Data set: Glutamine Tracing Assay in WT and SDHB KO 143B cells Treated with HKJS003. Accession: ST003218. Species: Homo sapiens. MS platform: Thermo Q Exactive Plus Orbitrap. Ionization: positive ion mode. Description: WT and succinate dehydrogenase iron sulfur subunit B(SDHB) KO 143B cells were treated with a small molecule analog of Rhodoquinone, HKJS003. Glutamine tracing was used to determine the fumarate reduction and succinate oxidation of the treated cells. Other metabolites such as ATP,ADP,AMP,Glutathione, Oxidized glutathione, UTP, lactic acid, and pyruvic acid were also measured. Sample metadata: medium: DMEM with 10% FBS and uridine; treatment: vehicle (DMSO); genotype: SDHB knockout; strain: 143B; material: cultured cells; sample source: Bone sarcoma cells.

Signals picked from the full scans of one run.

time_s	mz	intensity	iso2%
230	527.435	3.5e4	-
230	182.118	2.6e4	-
230	406.263	2.6e4	-
230	272.258	2.4e4	-
232	124.076	2.3e5	-
232	274.055	7.8e4	-
232	347.141	5.0e4	-
232	126.055	3.4e4	-
232	193.002	3.0e4	-
232	473.305	2.8e4	-
232	113.060	2.6e4	-
233	196.078	2.4e5	-
233	106.065	4.0e4	-
233	193.097	3.8e4	-
233	133.086	3.2e4	-
233	184.073	3.1e4	-
233	373.121	3.0e4	-
233	538.389	3.0e4	-
235	171.078	1.8e5	-
235	195.081	4.7e4	-
235	185.129	3.1e4	-
235	395.356	3.0e4	-
235	363.310	2.9e4	-
235	167.118	2.2e4	-
236	523.601	5.2e4	-
236	680.480	3.6e4	-
236	186.149	3.6e4	-
236	166.097	3.3e4	-
236	175.090	2.0e4	-
237	140.107	6.0e4	-
237	371.163	5.5e4	-
237	245.149	2.6e4	-
239	230.248	1.2e5	-
239	105.045	7.8e4	-
239	118.091	4.7e4	-
239	358.233	3.1e4	-
239	155.082	3.1e4	-
239	319.055	2.9e4	-
239	163.123	2.7e4	-
239	283.103	2.6e4	-
239	123.117	2.5e4	-
239	105.074	2.4e4	-
239	314.269	2.2e4	-
240	170.096	8.5e4	-
240	235.164	7.6e4	-
240	206.118	4.8e4	-
240	178.115	4.3e4	-
240	122.060	4.3e4	-
240	148.994	3.9e4	-
240	412.189	3.6e4	-
240	152.082	3.4e4	-
240	147.055	3.3e4	-
240	240.102	2.9e4	-
240	169.061	2.4e4	-
240	117.066	2.3e4	-
240	206.190	2.0e4	-
242	151.061	7.5e4	-
242	85.029	4.0e4	-
242	232.166	3.7e4	-
242	154.123	3.4e4	-
242	141.066	3.4e4	-
242	165.102	3.1e4	-
242	160.133	2.6e4	-
242	158.165	2.5e4	-
242	156.113	2.4e4	-
242	768.588	2.3e4	-
243	162.055	9.0e4	-
243	207.018	5.3e4	-
243	139.988	3.1e4	-
243	206.154	2.7e4	-
243	177.139	2.7e4	-
243	136.048	2.1e4	-
245	150.113	3.7e5	-
245	130.154	5.2e4	-
245	87.100	4.6e4	-
245	188.129	2.6e4	-
245	458.348	2.4e4	-
245	205.086	2.3e4	-
246	100.112	4.0e5	-
246	113.035	5.1e4	-
246	236.168	5.1e4	-
246	140.126	2.7e4	-
248	156.998	9.7e4	-
248	269.161	6.8e4	-
248	106.087	3.4e4	-
248	571.461	2.8e4	-
248	168.113	2.1e4	-
248	644.494	1.9e4	-
249	232.145	2.9e4	-
249	300.290	2.6e4	-
251	128.954	4.3e5	-
251	130.164	4.4e4	-
251	118.091	4.3e4	-
251	304.300	3.2e4	-
251	158.081	3.0e4	-
251	91.095	2.2e4	-
252	144.928	1.5e5	-
252	212.033	5.2e4	-
252	255.195	3.3e4	-
252	436.342	3.2e4	-
252	373.121	2.6e4	-
252	473.305	2.5e4	-
253	357.147	6.5e4	-
253	119.085	4.4e4	-
253	149.060	2.5e4	-
253	234.918	2.5e4	-
253	150.128	2.4e4	-
253	680.480	2.1e4	-
255	78.956	3.0e4	-
256	137.046	8.8e4	-
256	251.077	8.8e4	-
256	271.095	6.7e4	-
256	172.043	4.3e4	-
256	273.059	3.7e4	-
256	314.269	3.0e4	-
256	269.247	2.7e4	-
256	96.064	2.4e4	-
256	147.055	2.3e4	-
258	269.101	6.3e4	-
258	74.099	3.6e4	-
258	203.103	2.8e4	-
258	537.395	2.6e4	-
258	363.310	2.5e4	-
258	163.075	2.3e4	-
259	223.169	3.5e4	-
259	393.297	3.3e4	-
259	141.051	3.2e4	-
261	154.990	1.1e5	-
261	266.080	4.3e4	-
261	722.505	2.3e4	-
261	213.149	2.3e4	-
262	88.022	1.9e5	-
262	105.045	9.7e4	-
262	197.129	8.3e4	-
262	257.113	4.6e4	-
262	133.100	2.2e4	-
264	244.098	2.9e5	-
264	90.055	2.6e5	-
264	134.027	2.3e5	-
264	372.243	2.2e5	-
264	260.072	1.2e5	-
264	172.170	5.5e4	-
264	130.154	4.7e4	-
264	219.134	4.6e4	-
264	140.038	4.3e4	-
264	113.060	4.1e4	-
264	137.071	4.1e4	-
264	280.163	3.4e4	-
264	306.300	3.1e4	-
264	135.081	2.4e4	-
264	169.097	2.2e4	-
264	678.478	2.2e4	-
264	151.035	2.2e4	-
265	267.173	1.2e5	-
265	91.055	9.6e4	-
265	168.123	3.0e4	-
265	166.098	2.4e4	-
265	200.201	2.4e4	-
267	140.071	7.6e4	-
267	304.074	6.6e4	-
267	118.082	5.5e4	-
267	113.048	3.6e4	-
267	302.038	3.1e4	-
267	258.108	2.8e4	-
268	112.051	1.2e5	-
268	224.112	8.3e4	-
268	160.097	7.4e4	-
268	242.111	5.1e4	-
268	245.118	5.0e4	-
268	123.081	4.5e4	-
268	236.073	4.3e4	-
269	258.074	4.0e5	-
269	447.214	8.3e4	-
269	156.102	6.3e4	-
269	118.091	4.8e4	-
269	323.095	4.8e4	-
269	103.087	4.3e4	-
269	305.124	4.2e4	-
269	104.037	3.6e4	-
269	159.100	3.4e4	-
269	370.046	3.1e4	-
269	222.149	2.8e4	-
269	134.071	2.5e4	-
271	221.116	2.8e5	-
271	246.114	2.3e5	-
271	324.091	2.1e5	-
271	280.056	1.2e5	-
271	469.196	1.0e5	-
271	346.073	8.2e4	-
271	144.175	8.1e4	-
271	492.272	7.8e4	-
271	320.077	5.4e4	-
271	176.038	5.0e4	-
271	160.043	4.7e4	-
271	164.107	4.6e4	-
271	170.118	4.2e4	-
271	150.091	4.2e4	-
271	521.149	3.9e4	-
271	319.284	3.9e4	-
271	338.123	3.3e4	-
271	523.601	3.0e4	-
271	186.222	2.8e4	-
272	461.211	3.3e5	-
272	483.193	2.3e5	-
272	143.154	9.8e4	-
272	98.023	9.0e4	-
272	174.113	8.0e4	-
272	369.149	7.8e4	-
272	265.176	4.3e4	-
272	133.080	3.5e4	-
272	537.395	3.3e4	-
272	206.154	3.3e4	-
272	124.059	2.3e4	-
274	193.097	2.1e5	-
274	505.174	1.3e5	-
274	354.120	1.2e5	-
274	475.170	6.5e4	-
274	286.238	5.7e4	-
274	255.195	4.3e4	-
274	140.068	4.0e4	-
274	634.453	3.9e4	-
274	576.258	3.9e4	-
274	298.096	3.8e4	-
274	142.098	3.1e4	-
274	182.118	2.6e4	-
275	137.059	2.3e5	-
275	209.103	1.2e5	-
275	140.050	1.1e5	-
275	101.071	6.8e4	-
275	290.123	6.6e4	-
275	220.088	6.0e4	-
275	202.216	5.7e4	-
275	232.170	4.0e4	-
275	191.129	4.0e4	-
275	82.066	3.6e4	-
275	149.082	3.2e4	-
277	139.053	2.8e5	-
277	349.059	5.5e4	-
277	178.053	5.1e4	-
277	283.114	5.1e4	-
277	213.123	4.9e4	-
277	101.116	4.2e4	-
277	133.064	3.8e4	-
277	208.133	3.8e4	-
278	138.066	1.1e5	-
278	483.409	4.0e4	-
278	91.095	3.8e4	-
278	199.084	3.8e4	-
278	590.426	3.7e4	-
278	220.015	3.5e4	-
278	153.091	3.2e4	-
278	137.082	3.1e4	-
278	168.102	3.1e4	-
278	590.273	3.1e4	-
280	115.087	1.5e5	-
280	116.034	7.5e4	-
280	286.064	4.4e4	-
280	152.107	3.8e4	-
280	221.074	3.8e4	-
280	251.185	3.5e4	-
281	105.045	8.9e4	-
281	180.077	7.4e4	-
281	220.083	5.4e4	-
281	94.046	5.1e4	-
281	74.099	4.4e4	-
281	280.162	3.5e4	-
281	220.170	3.2e4	-
282	333.177	1.2e5	-
282	375.098	8.5e4	-
282	89.071	7.1e4	-
282	405.199	5.9e4	-
282	174.149	5.0e4	-
282	165.114	3.1e4	-
284	137.046	3.1e5	-
284	114.063	2.6e5	-
284	152.022	2.0e5	-
284	114.072	1.4e5	-
284	114.058	5.4e4	-
284	84.064	3.9e4	-
284	83.086	3.9e4	-
284	107.071	3.4e4	-
285	175.087	2.3e5	-
285	355.159	1.3e5	-
285	275.075	1.0e5	-
285	146.118	7.3e4	-
285	130.123	6.7e4	-
285	141.102	5.6e4	-
285	468.390	4.5e4	-
285	209.154	4.1e4	-
287	193.134	7.8e4	-
287	171.138	7.3e4	-
287	259.077	5.7e4	-
287	213.160	5.5e4	-
287	109.102	5.3e4	-
287	309.127	5.2e4	-
288	171.076	3.0e5	-
288	237.087	2.9e5	-
288	215.139	2.3e5	-
288	325.154	2.2e5	-
288	221.149	1.1e5	-
288	155.093	9.8e4	-
288	453.188	6.8e4	-
288	85.029	5.2e4	-
288	176.030	4.5e4	-
288	141.139	4.2e4	-
290	123.055	3.0e5	-
290	298.115	1.0e5	-
290	172.076	8.5e4	-
290	172.097	8.3e4	-
290	166.105	8.0e4	-
290	226.082	6.9e4	-
290	252.048	6.3e4	-
290	128.082	4.6e4	-
290	181.123	4.5e4	-
291	166.096	3.5e5	-
291	235.081	1.9e5	-
291	761.589	1.8e5	-
291	166.100	1.7e5	-
291	196.111	1.5e5	-
291	244.064	1.4e5	-
291	211.054	1.3e5	-
291	328.139	1.2e5	-
291	186.124	9.1e4	-
291	404.218	8.1e4	-
291	276.127	7.5e4	-
291	165.078	4.3e4	-
292	89.055	2.2e5	-
292	746.606	2.1e5	-
292	161.108	1.1e5	-
292	214.099	9.0e4	-
292	189.123	8.6e4	-
292	106.066	8.5e4	-
292	421.138	7.9e4	-
292	420.332	6.1e4	-
292	175.108	6.0e4	-
292	270.109	5.4e4	-
292	159.100	4.9e4	-
292	87.056	4.1e4	-
294	188.068	4.6e5	-
294	786.600	2.6e5	-
294	120.089	2.6e5	-
294	148.076	2.2e5	-
294	120.091	1.9e5	-
294	178.087	1.8e5	-
294	102.047	1.7e5	-
294	194.085	1.7e5	-
294	236.073	1.6e5	-
294	397.111	1.6e5	-
294	195.088	1.5e5	-
294	119.073	1.3e5	-
294	267.059	1.3e5	-
294	255.145	1.2e5	-
294	105.070	1.2e5	-
294	77.039	1.2e5	-
294	387.085	1.0e5	-
294	136.087	9.4e4	-
294	758.569	9.1e4	-
294	93.070	8.2e4	-
294	304.059	7.1e4	-
294	772.621	7.1e4	-
294	184.073	6.7e4	-
294	187.108	6.4e4	-
294	316.285	6.4e4	-
294	154.123	5.9e4	-
294	104.037	4.7e4	-
294	126.055	3.8e4	-
295	732.553	1.2e5	-
295	120.124	1.0e5	-
295	318.300	9.6e4	-
295	774.636	8.8e4	-
295	227.139	7.3e4	-
295	351.133	6.9e4	-
295	449.009	6.6e4	-
295	295.028	6.5e4	-
295	548.297	6.3e4	-
295	169.134	5.9e4	-
295	241.180	5.8e4	-
295	113.060	4.1e4	-
297	214.091	4.5e5	-
297	241.155	4.1e5	-
297	75.100	3.1e5	-
297	166.075	2.0e5	-
297	120.074	1.7e5	-
297	214.065	1.1e5	-
297	261.121	8.9e4	-
297	126.092	8.5e4	-
297	350.121	8.0e4	-
297	476.102	7.5e4	-
297	139.087	7.2e4	-
297	132.081	7.0e4	-
297	478.147	6.6e4	-
297	139.988	6.4e4	-
297	213.094	6.4e4	-
297	744.589	5.3e4	-
297	141.102	5.2e4	-
297	319.284	4.8e4	-
297	160.079	4.6e4	-
298	294.155	2.3e5	-
298	454.120	2.1e5	-
298	166.067	1.3e5	-
